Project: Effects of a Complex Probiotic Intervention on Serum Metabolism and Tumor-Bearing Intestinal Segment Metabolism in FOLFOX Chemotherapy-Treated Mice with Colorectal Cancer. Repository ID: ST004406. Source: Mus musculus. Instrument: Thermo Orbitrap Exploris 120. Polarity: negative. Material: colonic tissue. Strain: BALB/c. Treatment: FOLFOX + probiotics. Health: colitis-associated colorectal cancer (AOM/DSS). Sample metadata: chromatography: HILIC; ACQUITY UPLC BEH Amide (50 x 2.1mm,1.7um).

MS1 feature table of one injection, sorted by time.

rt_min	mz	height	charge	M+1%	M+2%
2.43	299.005	2.7e5	-	-	-
2.43	236.991	2.2e5	-	-	-
2.43	159.010	2.1e5	-	-	-
2.43	173.026	1.9e5	-	-	-
2.43	286.002	1.7e5	-	-	-
2.43	381.006	1.6e5	-	-	-
2.43	158.988	1.4e5	-	-	-
2.45	496.266	9.5e5	1	26	-
2.45	681.321	6.1e5	-	-	-
2.45	684.296	4.9e5	-	-	-
2.45	201.087	4.7e5	-	-	-
2.45	697.295	3.6e5	-	-	-
2.45	700.269	3.3e5	-	-	-
2.45	168.066	2.3e5	-	-	-
2.45	173.092	1.5e5	-	-	-
2.45	264.083	1.4e5	-	-	-
2.46	597.303	1.5e6	1	31	-
2.46	309.057	3.9e5	-	-	-
2.46	300.038	3.2e5	-	-	-
2.46	404.061	3.1e5	-	-	-
2.46	349.099	2.9e5	-	-	-
2.46	388.085	2.9e5	-	-	-
2.46	509.118	2.2e5	-	-	-
2.46	325.034	1.9e5	-	-	-
2.46	329.232	1.9e5	-	-	-
2.46	395.032	1.5e5	-	-	-
2.46	407.035	1.5e5	-	-	-
2.47	147.045	1.7e6	1	10	-
2.47	306.082	1.4e6	1	24	14
2.47	201.124	1.3e6	1	11	-
2.47	322.060	9.8e5	-	-	-
2.47	262.048	9.3e5	1	16	-
2.47	249.048	7.2e5	-	-	-
2.47	351.131	6.8e5	-	-	-
2.47	411.140	5.9e5	1	35	-
2.47	367.106	5.2e5	-	-	-
2.47	485.118	3.7e5	-	-	-
2.47	281.113	3.7e5	-	-	-
2.47	204.063	3.4e5	-	-	-
2.47	427.118	3.3e5	-	-	-
2.47	265.022	2.5e5	-	-	-
2.47	385.160	2.4e5	-	-	-
2.47	328.077	1.6e5	-	-	-
2.48	364.086	1.4e6	1	11	-
2.48	601.151	9.5e5	-	-	-
2.48	565.174	9.3e5	-	-	-
2.48	367.061	8.4e5	-	-	-
2.48	380.060	8.2e5	-	-	-
2.48	383.034	5.8e5	-	-	-
2.48	469.144	5.2e5	-	-	-
2.48	447.162	3.9e5	-	-	-
2.48	102.027	3.1e5	-	-	-
2.48	146.045	2.9e5	-	-	-
2.48	318.060	2.5e5	-	-	-
2.48	462.063	2.5e5	-	-	-
2.48	446.088	2.1e5	-	-	-
2.49	436.086	1.5e6	1	13	-
2.49	719.177	3.3e5	-	-	-
2.49	458.068	3.2e5	-	-	-
2.49	474.042	2.4e5	-	-	-
2.49	112.040	1.8e5	-	-	-
2.49	340.042	1.6e5	-	-	-
2.50	377.155	3.4e5	-	-	-
2.50	317.147	3.3e5	-	-	-
2.50	333.121	2.5e5	-	-	-
2.50	172.061	2.2e5	-	-	-
2.50	116.035	2.1e5	-	-	-
2.50	199.072	1.7e5	-	-	-
2.50	340.055	1.5e5	-	-	-
2.50	258.046	1.5e5	-	-	-
2.51	212.090	1.6e6	1	7	-
2.51	203.045	1.6e6	1	10	-
2.51	272.061	1.2e6	-	-	-
2.51	259.012	1.2e6	1	6	-
2.51	282.251	9.8e5	-	-	-
2.51	293.175	9.5e5	1	21	-
2.51	221.092	9.4e5	-	-	-
2.51	273.065	9.0e5	-	-	-
2.51	256.235	8.6e5	1	10	-
2.51	226.082	7.3e5	-	-	-
2.51	336.061	7.0e5	1	13	-
2.51	228.064	6.5e5	-	-	-
2.51	210.016	6.3e5	-	-	-
2.51	224.067	6.3e5	-	-	-
2.51	305.055	6.2e5	1	31	-
2.51	283.163	6.2e5	-	-	-
2.51	328.980	6.0e5	-	-	-
2.51	343.171	5.8e5	-	-	-
2.51	289.103	5.7e5	-	-	-
2.51	299.137	5.4e5	-	-	-
2.51	345.021	5.2e5	-	-	-
2.51	285.083	4.9e5	-	-	-
2.51	289.078	4.8e5	-	-	-
2.51	234.998	4.4e5	-	-	-
2.51	321.050	4.3e5	-	-	-
2.51	243.098	4.1e5	-	-	-
2.51	266.041	4.1e5	-	-	-
2.51	292.129	3.9e5	-	-	-
2.51	261.054	3.9e5	-	-	-
2.51	368.050	3.9e5	-	-	-
2.51	319.088	3.9e5	-	-	-
2.51	206.045	3.6e5	-	-	-
2.51	131.084	3.6e5	-	-	-
2.51	195.044	3.5e5	-	-	-
2.51	256.093	3.4e5	-	-	-
2.51	267.025	3.2e5	-	-	-
2.51	85.029	3.1e5	-	-	-
2.51	359.149	3.1e5	-	-	-
2.51	286.182	3.0e5	-	-	-
2.51	215.108	3.0e5	-	-	-
2.51	145.014	3.0e5	-	-	-
2.51	227.067	2.9e5	-	-	-
2.51	443.114	2.4e5	-	-	-
2.51	379.066	2.4e5	-	-	-
2.51	155.046	2.4e5	-	-	-
2.51	306.071	2.3e5	-	-	-
2.51	124.983	2.3e5	-	-	-
2.51	167.020	2.3e5	-	-	-
2.51	288.060	2.2e5	-	-	-
2.51	302.072	2.1e5	-	-	-
2.51	226.075	2.1e5	-	-	-
2.51	240.046	2.0e5	-	-	-
2.51	352.098	2.0e5	-	-	-
2.51	234.986	2.0e5	-	-	-
2.51	272.034	2.0e5	-	-	-
2.51	213.051	1.8e5	-	-	-
2.51	175.097	1.7e5	-	-	-
2.51	416.095	1.6e5	-	-	-
2.51	202.071	1.6e5	-	-	-
2.51	275.072	1.6e5	-	-	-
2.51	251.073	1.5e5	-	-	-
2.51	224.052	1.5e5	-	-	-
2.51	297.242	1.5e5	-	-	-
2.51	268.030	1.4e5	-	-	-
2.51	280.114	1.4e5	-	-	-
2.51	432.090	1.4e5	-	-	-
2.51	221.154	1.4e5	-	-	-
2.52	272.098	1.4e6	1	21	17
2.52	237.973	1.1e6	-	-	-
2.52	207.077	1.0e6	-	-	-
2.52	288.075	9.5e5	-	-	-
2.52	253.216	7.3e5	1	19	-
2.52	190.050	7.1e5	1	11	-
2.52	158.082	6.3e5	-	-	-
2.52	318.112	4.8e5	-	-	-
2.52	344.954	4.2e5	-	-	-
2.52	205.065	3.8e5	-	-	-
2.52	212.067	3.6e5	-	-	-
2.52	219.080	3.2e5	-	-	-
2.52	381.107	3.1e5	-	-	-
2.52	374.084	3.1e5	-	-	-
2.52	275.117	2.6e5	-	-	-
2.52	87.045	2.2e5	-	-	-
2.52	308.055	2.2e5	-	-	-
2.52	291.094	2.0e5	-	-	-
2.52	301.058	1.9e5	-	-	-
2.52	144.045	1.9e5	-	-	-
2.52	346.190	1.8e5	-	-	-
2.52	250.972	1.7e5	-	-	-
2.52	150.022	1.5e5	-	-	-
2.52	185.012	1.5e5	-	-	-
2.52	170.079	1.5e5	-	-	-
2.52	309.279	1.5e5	-	-	-
2.52	393.240	1.4e5	-	-	-
2.54	318.027	7.0e5	-	-	-
2.54	321.080	6.2e5	-	-	-
2.54	385.071	3.5e5	-	-	-
2.54	428.250	3.4e5	-	-	-
2.54	302.054	3.1e5	-	-	-
2.55	296.616	1.7e6	2	29	-
2.55	303.080	1.2e6	-	-	-
2.55	254.079	8.4e5	-	-	-
2.55	594.239	7.5e5	-	-	-
2.55	319.054	4.4e5	-	-	-
2.55	244.099	4.0e5	-	-	-
2.55	445.198	3.8e5	-	-	-
2.55	256.076	3.2e5	-	-	-
2.55	219.100	3.0e5	-	-	-
2.55	146.082	2.6e5	-	-	-
2.55	363.139	2.2e5	-	-	-
2.55	364.123	2.1e5	-	-	-
2.56	439.192	1.6e6	1	18	-
2.56	300.105	1.1e6	1	11	-
2.56	392.118	9.5e5	1	19	-
2.56	410.129	9.0e5	1	19	-
2.56	285.093	5.8e5	-	-	-
2.56	428.177	4.4e5	-	-	-
2.56	316.079	3.9e5	-	-	-
2.56	300.093	2.8e5	-	-	-
2.56	409.144	2.7e5	-	-	-
2.56	354.101	2.5e5	-	-	-
2.56	370.077	2.0e5	-	-	-
2.56	241.046	2.0e5	-	-	-
2.56	481.202	2.0e5	-	-	-
2.56	346.161	1.9e5	-	-	-
2.56	376.091	1.7e5	-	-	-
2.57	278.114	9.8e5	-	-	-
2.57	365.118	2.6e5	-	-	-
2.57	398.165	2.1e5	-	-	-
2.57	247.165	1.8e5	-	-	-
